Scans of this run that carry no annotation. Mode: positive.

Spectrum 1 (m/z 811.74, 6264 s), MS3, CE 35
m/z|abundance
783.4651|999
657.5207|703
793.6458|490
293.1431|476
485.3130|406
503.5808|322
587.6879|320
273.2841|310
603.9016|269
521.5115|268
713.4866|238
629.9243|196
275.0524|193
639.2533|151

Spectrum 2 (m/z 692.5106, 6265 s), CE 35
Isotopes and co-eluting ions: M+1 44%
m/z|abundance
643.5322|999
644.5179|945
625.5200|71
626.4839|62
662.4493|56
661.4234|54
351.3344|41
367.3268|39
543.1389|30
544.6025|22
293.3126|21

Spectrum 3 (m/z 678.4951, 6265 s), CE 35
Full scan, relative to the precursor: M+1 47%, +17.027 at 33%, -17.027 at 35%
m/z|abundance
643.5636|999
423.2267|994
661.3560|899
629.4683|547
593.4658|409
642.7597|350
660.4655|284
625.5533|267
611.2986|230
647.7115|176
427.2095|140
560.9094|117
575.4672|88
530.1480|85
517.6046|85
621.9567|83
631.2983|80
487.2914|77
279.2647|67
659.5381|64
519.6609|62
515.3378|61
433.5221|57
615.5481|53
513.7183|53
337.0892|48
534.5235|47
547.4230|46
393.1500|44
327.1923|43
523.5673|43
465.4268|43
594.6346|40
339.3150|39
607.3724|38
483.9268|35

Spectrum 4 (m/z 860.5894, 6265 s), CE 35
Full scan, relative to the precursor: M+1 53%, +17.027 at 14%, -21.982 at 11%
m/z|abundance
811.7283|999
657.4581|764
521.4275|501
519.4191|388
793.6223|170
293.3027|150
811.0563|93
687.6780|76
291.2591|68
639.4247|48
501.5716|40
775.8463|39
505.6064|35
503.2911|35
842.4736|35
546.7253|33
841.6559|28
691.5808|28
829.7509|27
688.6231|26
545.7676|24
730.8893|24
713.7475|21

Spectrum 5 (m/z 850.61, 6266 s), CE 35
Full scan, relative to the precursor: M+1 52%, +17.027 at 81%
m/z|abundance
783.4189|999
543.3782|999
801.5320|857
507.2495|574
509.0657|432
791.4548|431
733.9637|396
561.4846|336
815.6071|314
491.4150|271
823.7407|265
643.6663|258
679.2494|247
503.4770|217
541.4897|211
631.8152|194
501.5242|190
663.6107|183
519.7115|182
701.6675|180
353.3596|173
715.7355|158
819.3763|130
659.6976|118
671.6165|114
370.6873|114
704.6678|108
542.2314|106
531.4833|101
237.1374|101
310.8905|101
831.8768|94
357.2008|91
469.4505|88
527.2975|88
507.9228|81

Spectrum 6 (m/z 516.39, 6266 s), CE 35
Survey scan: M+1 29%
m/z|abundance
327.2808|999
341.2817|347
484.8893|120
467.0860|55
453.1837|51
448.9623|48
409.1429|37
355.1888|34
407.2681|30
283.3107|30
418.9648|28
231.1825|25
235.2020|24
485.5323|20
393.1362|20

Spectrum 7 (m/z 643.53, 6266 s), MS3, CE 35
m/z|abundance
293.3408|999
349.4509|489
275.2358|296
625.4145|248
294.4139|201
277.1568|155
379.3133|143
421.8338|127
371.2479|125
422.5522|116
295.1401|93
367.1354|89
273.2516|83
288.6381|80
223.4182|75
291.3091|66
303.0601|66
616.7139|64
278.3391|63
626.7893|60
345.3710|55
551.0628|53
284.3153|49
220.2155|47
368.1881|46
408.3861|46
350.7066|42
339.5058|41
419.9294|35
503.6887|35
372.4395|34
455.2504|30
226.7635|29
520.3315|29
342.1811|28
221.1261|26

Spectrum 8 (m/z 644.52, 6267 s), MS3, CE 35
m/z|abundance
293.3970|999
294.4434|999
278.2216|716
626.4807|682
276.2965|579
275.2532|364
350.4909|270
277.3488|238
349.4006|232
519.5793|213
520.4836|210
368.2664|188
478.2366|155
227.1140|144
398.2644|138
570.4363|135
399.4149|135
382.9216|130
546.1935|126
291.2693|115
458.7058|105
352.3571|103
367.4270|96
338.8309|95
437.7089|89
422.3185|82
190.2522|81
295.3890|79
235.2023|78
351.4210|73
228.4907|73
534.7526|70
270.3111|69
446.6666|69
516.3969|67
530.5126|67

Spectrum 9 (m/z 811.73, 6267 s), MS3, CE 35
m/z|abundance
767.8643|999
783.7963|765
569.4869|508
519.7668|371
631.3697|358
641.1383|348
577.6010|210

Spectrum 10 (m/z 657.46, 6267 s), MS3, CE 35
m/z|abundance
293.1329|999
291.3558|370
525.4549|267
367.3536|247
629.5756|247
347.5292|227
559.3323|189
225.0650|147
559.9561|143
279.2670|106
595.3961|100
639.1552|96
517.5369|85
223.2745|84
418.3845|84
273.4077|70
289.4102|54
277.5768|45
299.0180|43
561.5646|43
407.4465|29
307.2941|26

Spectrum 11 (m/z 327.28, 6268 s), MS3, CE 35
m/z|abundance
127.0976|999
108.9647|208

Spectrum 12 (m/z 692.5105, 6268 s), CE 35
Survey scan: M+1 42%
m/z|abundance
643.5027|999
644.5993|808
661.4028|73
625.4993|57
626.4543|53
367.2965|38
544.4650|37
351.4022|34
662.3821|33
543.4670|25

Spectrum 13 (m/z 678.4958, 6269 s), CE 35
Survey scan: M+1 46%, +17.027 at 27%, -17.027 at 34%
m/z|abundance
661.2162|999
643.4840|910
367.2510|466
611.5791|416
423.4456|377
628.4965|372
659.8220|298
629.5037|242
610.6855|235
593.3906|218
647.4758|161
365.1627|148
591.5856|124
625.5344|115
642.7471|108
569.5869|107
621.3812|96
589.1526|90
631.7580|84
594.1348|76
620.5220|67
394.2800|63
449.4148|61
641.6591|58
597.2144|55
473.6788|53
519.5104|52
522.4634|52
619.2382|50
427.4835|50
251.2761|47
467.1239|47
221.2215|47
516.5471|46
245.1165|45
615.6430|44

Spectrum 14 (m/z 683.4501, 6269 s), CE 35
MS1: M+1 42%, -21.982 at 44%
m/z|abundance
373.3301|999
317.2141|907
389.2625|861
333.2191|645
655.6155|495
665.5329|383
583.5897|243
507.4736|197
633.5059|146
647.3822|140
666.4133|139
615.7385|134
493.2850|132
664.5106|117
533.1347|115
634.4028|106
629.3179|90
584.3936|88
652.5644|84
599.0486|84
630.5554|81
597.2190|77
620.5947|71
487.3194|66
619.5151|60
656.6041|60
651.3185|59
430.3071|58
641.7259|57
494.5693|56
529.8484|56
547.4626|56
616.5474|54
609.4298|52
624.7205|47
489.4548|46

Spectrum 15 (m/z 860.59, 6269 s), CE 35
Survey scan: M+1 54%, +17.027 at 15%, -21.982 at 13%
m/z|abundance
811.5421|999
657.5174|541
521.3200|402
519.4765|325
293.2771|217
793.7338|186
291.2571|119
687.6530|98
842.6197|84
841.7208|79
547.4276|73
639.4919|69
546.5602|65
829.5429|63
775.6776|62
793.1132|45
686.6086|39
503.4572|36
529.5135|34
563.3974|31
545.5118|28
633.9391|27
796.7162|26
333.8642|25
517.2566|25
715.8046|25
757.7219|22
688.7678|21

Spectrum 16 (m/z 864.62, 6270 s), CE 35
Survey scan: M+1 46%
m/z|abundance
797.6066|999
521.4252|897
643.4747|735
815.5735|639
847.3550|333
814.7786|313
505.3654|277
743.3083|268
801.3574|266
677.6888|231
715.5123|211
846.6392|199
561.5344|196
713.4829|181
697.6795|170
691.6741|169
673.4898|156
829.6954|150
659.6422|148
625.6608|141
779.1068|139
503.5813|138
545.6056|135
543.7709|114
423.2518|105
801.9586|99
703.3066|98
556.3856|97
796.8086|96
679.3116|95
509.3381|95
405.4341|94
415.4957|94
800.3704|93
701.4635|93
507.0953|91

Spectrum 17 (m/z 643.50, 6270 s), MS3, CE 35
m/z|abundance
293.3079|999
277.3287|437
625.6594|370
275.3243|307
349.3723|213
294.4805|204
367.3315|182
351.2861|111
545.5799|99
276.2787|65
227.1525|62
431.2706|54
379.1794|54
529.5484|52
259.0087|47
343.5694|43
350.3571|43
274.2389|42
615.5599|40
607.4500|39
313.3420|38
520.6473|37
399.0354|37
181.1452|36
533.3043|34
225.2439|32
291.3303|31
475.5089|29
331.5846|28
573.6252|28
519.6282|27
281.1942|25
247.3239|25
427.3864|23
251.1983|23
241.4277|23

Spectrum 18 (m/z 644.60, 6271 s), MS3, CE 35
m/z|abundance
626.5681|999
294.3005|739
293.3342|658
275.1667|472
277.2948|371
278.2880|344
349.6486|304
276.3309|281
367.5179|175
368.3441|160
296.3461|150
350.4180|119
226.7401|106
257.0439|92
457.3904|81
520.4781|80
508.4041|80
295.3185|67
216.3518|66
544.5433|66
506.3835|62
400.5869|61
332.3802|61
273.1900|58
325.3777|58
195.6314|56
241.7416|55
311.3076|53
291.3287|49
286.4269|49
352.3547|48
475.1492|46
600.2868|40
399.3458|38
247.2815|38
379.1851|38

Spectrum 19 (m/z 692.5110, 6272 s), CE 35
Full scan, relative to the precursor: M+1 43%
m/z|abundance
644.5135|999
643.5276|834
662.4986|95
661.3641|83
626.5401|75
625.6354|73
367.2509|45
351.3298|36
352.3456|33
543.5283|29
544.3785|28
293.3369|25
675.5680|21

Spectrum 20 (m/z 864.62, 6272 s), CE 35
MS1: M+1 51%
m/z|abundance
521.3399|999
797.6575|972
643.5400|454
847.3832|399
743.1962|372
815.5031|324
846.7700|315
715.5610|301
801.7036|285
814.6531|261
505.3431|229
779.7342|187
691.4865|174
659.7131|161
675.2003|116
625.5179|110
811.4962|96
355.1714|83
561.4656|81
383.2935|79
697.7006|78
673.5699|78
778.3446|73
833.3113|70
435.2797|66
559.0114|65
367.1102|65
548.1600|63
746.6108|63
449.4342|60
523.3137|59
452.4147|58
717.6855|57
828.9716|55
522.3516|54
796.4547|52

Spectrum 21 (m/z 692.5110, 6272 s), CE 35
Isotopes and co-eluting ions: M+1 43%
m/z|abundance
645.5086|999
644.5565|584
663.4312|550
627.4863|272
545.4847|163
351.1888|99
367.2532|47
662.2791|42
643.7086|40
626.6097|39
609.6606|36
659.0520|34
557.4904|32
368.3444|31
569.6069|24
505.6860|23

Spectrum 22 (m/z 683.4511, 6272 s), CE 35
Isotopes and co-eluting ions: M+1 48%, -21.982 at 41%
m/z|abundance
333.2450|999
373.3568|714
389.3612|710
583.5646|540
317.2457|535
655.6548|405
374.3358|389
665.4890|338
431.6851|303
634.4504|240
573.5768|231
571.9018|190
651.4417|177
452.4384|122
560.8559|118
637.9678|112
473.7938|105
647.3832|102
584.9264|98
591.6840|84
630.8549|79
433.5108|76
467.5403|73
666.5242|71
516.7895|67
597.2092|67
495.1793|66
531.6384|63
546.3801|54
347.3480|52
581.8441|47
620.7111|47
423.2279|44
396.2935|43
413.4171|42
601.7112|37

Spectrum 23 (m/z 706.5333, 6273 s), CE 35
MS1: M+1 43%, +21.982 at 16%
m/z|abundance
643.4555|999
367.2902|107
625.5878|77
661.3567|71
423.3551|62
657.6241|61
675.7305|44
351.2757|38
368.2419|34
620.6361|28
687.8046|28
619.5538|26
365.2090|24
533.6219|20

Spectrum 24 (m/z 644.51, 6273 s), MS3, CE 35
m/z|abundance
626.5878|999
293.2058|966
277.3153|751
349.8968|656
294.4791|655
275.3062|572
278.3087|546
520.4308|223
295.3757|220
332.2202|217
331.3693|197
276.1734|139
608.4933|135
421.1372|132
552.6534|121
311.2651|120
367.7313|114
352.3326|108
348.8244|101
504.9388|95
402.6700|94
306.3051|82
588.1594|79
570.2651|77
560.5326|68
519.5255|68
528.4198|67
518.4256|66
227.3099|64
250.5560|63
607.4875|59
444.8069|58
204.9629|57
529.4791|56
242.2865|56
313.0851|54

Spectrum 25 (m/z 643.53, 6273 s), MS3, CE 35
m/z|abundance
293.3087|999
277.2281|616
275.3877|526
295.1930|454
625.6960|424
418.5552|333
367.2735|304
241.2154|280
351.1797|276
349.5596|247
294.5526|191
552.4319|179
269.2643|154
381.2421|151
259.4651|137
196.8120|132
607.3897|129
224.1790|127
519.3875|124
276.3947|121
575.9521|110
473.5374|109
544.3683|99
199.0184|96
400.9865|93
308.2585|79
363.7920|74
530.4968|63

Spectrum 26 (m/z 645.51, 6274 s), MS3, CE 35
m/z|abundance
627.7477|999
627.0532|733
293.3230|720
609.4747|345
400.3199|333
521.6339|331
351.4247|298
295.2949|294
517.6182|269
625.6956|243
278.3810|210
349.5283|204
227.0306|191
417.7017|191
391.4691|179
332.5652|175
258.1581|170
384.4446|169
531.6581|156
398.6567|148
487.7145|140
473.1559|138
291.3093|125
353.6559|99
337.5045|98
393.5121|94
239.0642|87
587.8127|84
488.6620|83
292.1708|82
545.8156|81
274.2144|75
477.1321|71
491.3045|67
369.3395|62
527.9695|60

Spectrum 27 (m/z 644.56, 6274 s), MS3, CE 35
m/z|abundance
293.3523|999
294.4052|775
351.2662|610
277.2575|579
626.5635|486
247.7242|376
367.3398|350
368.5502|297
474.6821|288
278.2651|238
333.0371|181
627.6660|167
519.6163|151
236.3003|151
570.3906|147
292.3497|146
401.7933|143
403.4327|141
195.3347|113
227.0632|98
295.4109|96
362.9922|93
296.3956|92
225.1719|83
312.4034|83
552.2039|67
580.4167|65
396.4556|47
638.3218|42

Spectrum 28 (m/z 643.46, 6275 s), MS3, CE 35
m/z|abundance
293.3613|999
625.4848|361
277.1452|215
275.1697|196
349.4630|145
241.5492|127
399.5345|118
295.0657|107
545.4974|104
529.5890|98
311.2742|62
447.8884|61
367.4191|53
551.9657|45
259.3201|40
425.2095|40
431.2832|39
433.7487|36
273.3091|34
291.0384|34
185.1643|32
316.9258|32
333.4322|31
569.2420|30
373.6340|30
439.5033|29
351.3375|29
359.4283|29
503.5613|28
607.8189|27
395.2408|26
365.3007|25
607.1611|24
515.1179|20

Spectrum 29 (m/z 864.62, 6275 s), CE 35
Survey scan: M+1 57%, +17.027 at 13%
m/z|abundance
797.6491|999
815.4842|825
521.3979|675
643.5034|659
715.5419|588
847.4203|503
293.2678|374
505.3802|286
846.6733|277
543.4300|275
699.5714|271
701.4181|246
779.6999|208
561.5618|206
803.4944|202
801.2285|196
713.7115|193
383.2817|187
691.6166|162
557.6942|157
743.4299|150
814.1918|131
507.7721|119
563.3870|105
789.5795|99
783.4711|98
660.2496|92
503.2900|90
732.1840|89
675.7001|89
373.4338|85
413.7095|81
269.2445|80
811.4095|74
681.8150|74
679.3762|73

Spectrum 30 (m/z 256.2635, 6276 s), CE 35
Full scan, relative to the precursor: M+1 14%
m/z|abundance
102.0255|999
87.9646|648
186.1598|465
116.0298|385
129.9799|344
158.0906|237
144.0285|126
138.8749|120
214.2599|94
237.8554|88
82.9495|81
94.9491|78
100.0349|70
149.0265|63
113.9784|62
123.0615|62
163.1426|60
121.1630|59
156.1916|31
228.1019|29
191.0425|21

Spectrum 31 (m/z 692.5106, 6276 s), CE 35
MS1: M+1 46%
m/z|abundance
663.4914|999
645.5742|826
627.3152|475
644.4481|369
545.4867|215
609.4910|124
626.1793|57
557.1832|54
515.5352|52
429.1172|39
351.2151|38
628.0208|35
277.1961|35
534.5147|35
562.1466|32
651.4941|32
646.2790|30
485.3188|29
271.2273|28
529.5693|28
658.0778|28
254.2886|27
305.1433|25
549.4803|25
473.4797|22
613.4396|21
611.6093|21
337.4069|21
527.8348|21
506.3789|20

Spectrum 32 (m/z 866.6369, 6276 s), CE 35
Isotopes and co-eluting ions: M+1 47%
m/z|abundance
700.5764|999
423.3788|400
545.5577|388
527.4875|375
699.5953|309
800.5984|240
424.3615|233
849.7958|224
781.5907|206
505.6111|205
681.4451|195
506.4511|163
799.5600|150
682.6531|138
504.7460|135
546.4590|131
528.5833|125
718.0427|107
685.7028|102
490.7909|95
850.6899|94
445.3300|93
577.6143|89
617.4949|85
660.6922|85
627.8268|83
533.5172|82
294.2426|82
831.3197|81
559.4374|81
600.7308|78
809.4079|78
573.4955|77
628.6023|77
678.4245|75
520.3911|74

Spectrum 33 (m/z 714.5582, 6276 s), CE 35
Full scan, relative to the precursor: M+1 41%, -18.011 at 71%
m/z|abundance
629.5047|999
647.5161|727
533.5138|591
493.5162|430
696.7541|341
646.7578|305
679.3525|264
665.4630|238
611.7208|161
697.5164|155
339.4018|146
365.1252|137
682.6332|114
531.4705|105
614.5984|100
273.3274|77
661.5876|68
561.7874|65
519.3377|63
695.3910|62
491.6735|58
571.5174|58
355.3845|58
337.3446|53
589.4380|51
683.3999|46
547.3132|43
538.2328|43
509.0695|34
551.3099|34
615.3771|31
632.2254|28
269.1259|28
363.2175|27
653.0008|27
507.6550|27

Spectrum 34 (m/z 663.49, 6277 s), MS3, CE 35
m/z|abundance
607.3444|999
551.2685|597
495.4152|73
645.1345|21

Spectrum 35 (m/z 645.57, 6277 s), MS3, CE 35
m/z|abundance
627.5219|999
293.3085|330
294.2393|314
351.3798|208
503.5769|174
445.1098|146
357.1752|143
591.8521|142
553.1347|99
186.8281|85
295.2903|82
255.0363|77
339.4933|66
349.1624|57
277.8629|54
369.5055|49
243.2979|47
521.4698|43
571.6984|43
531.3106|43
529.2242|42
438.5575|38
279.3777|38
399.6369|38
278.5239|32
195.1714|29

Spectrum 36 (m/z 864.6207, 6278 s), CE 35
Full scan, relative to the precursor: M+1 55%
m/z|abundance
699.5638|999
799.6119|559
505.4639|559
527.3832|423
423.4160|422
798.9139|364
545.5650|335
717.5494|313
681.3986|265
463.2518|262
522.4102|249
781.6980|246
816.8697|201
293.3451|201
627.5499|199
523.3734|187
848.6000|185
599.5726|181
520.8012|152
643.5264|152
644.7296|152
371.3664|150
698.4165|148
435.3475|131
383.4418|123
659.8123|121
716.5495|114
617.5712|104
849.5571|97
683.7609|91
521.5392|85
645.6180|84
817.6865|82
675.6329|80
445.3910|79
626.6664|78

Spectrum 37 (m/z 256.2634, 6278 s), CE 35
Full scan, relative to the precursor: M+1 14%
m/z|abundance
88.0073|999
101.9903|877
158.0188|666
130.0416|555
115.9841|461
186.1601|378
80.9615|376
144.0500|334
135.1199|179
214.2299|140
153.1767|127
107.1021|122
237.2655|102
161.9732|99
239.1791|89
235.9365|80
125.0342|64
94.9721|57
73.9463|47
100.0714|43
213.1611|41
148.9997|38

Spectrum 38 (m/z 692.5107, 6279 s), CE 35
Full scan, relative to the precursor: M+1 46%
m/z|abundance
645.5480|999
663.3361|909
644.3990|730
627.5635|352
545.5479|228
662.2988|139
626.5439|104
609.4918|71
367.4014|54
659.6874|49
675.9099|47
349.2629|43
351.4297|35
515.1166|32
527.3901|32
677.4301|29
507.4382|28
353.4241|24
499.5938|24
537.7128|22
607.2797|22
277.0463|21

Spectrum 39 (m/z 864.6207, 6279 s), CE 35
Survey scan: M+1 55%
m/z|abundance
521.3746|999
798.6812|911
797.6248|742
644.6275|555
522.5711|470
847.9832|411
293.2468|410
643.5428|361
816.6501|298
625.4085|224
561.4361|222
815.7424|215
715.5140|196
780.6884|179
692.1053|162
801.9866|156
516.5302|140
700.4390|136
569.3875|133
716.6153|131
846.7459|131
829.0373|129
503.4429|128
523.4047|122
505.4088|110
693.5936|109
447.3869|108
751.6214|107
423.3067|104
697.5771|99
699.3207|95
667.6786|93
743.8571|90
660.7593|86
681.0367|83
353.0520|83

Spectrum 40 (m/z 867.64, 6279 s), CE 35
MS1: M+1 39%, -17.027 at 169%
m/z|abundance
699.6135|999
700.5624|975
423.4186|848
505.3587|714
546.6011|638
849.7742|525
800.5200|522
506.2670|491
545.5843|442
698.9350|420
528.4494|413
799.8652|399
718.5981|350
424.4669|324
447.3963|302
658.9678|293
317.3878|262
370.8920|253
682.1802|248
832.3800|239
782.6326|231
464.3958|225
644.6099|214
436.3054|208
645.8393|199
527.3044|192
664.3036|187
618.4692|179
769.7266|169
603.7125|165
555.4004|162
817.8399|153
383.4151|153
503.6070|144
627.8045|143
491.3619|140

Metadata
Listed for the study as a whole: food metagenome, blank sample
Mass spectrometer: LTQ-FT (Thermo Fisher Scientific)
Sample: food: Tofu; organism: food metagenome
Dataset: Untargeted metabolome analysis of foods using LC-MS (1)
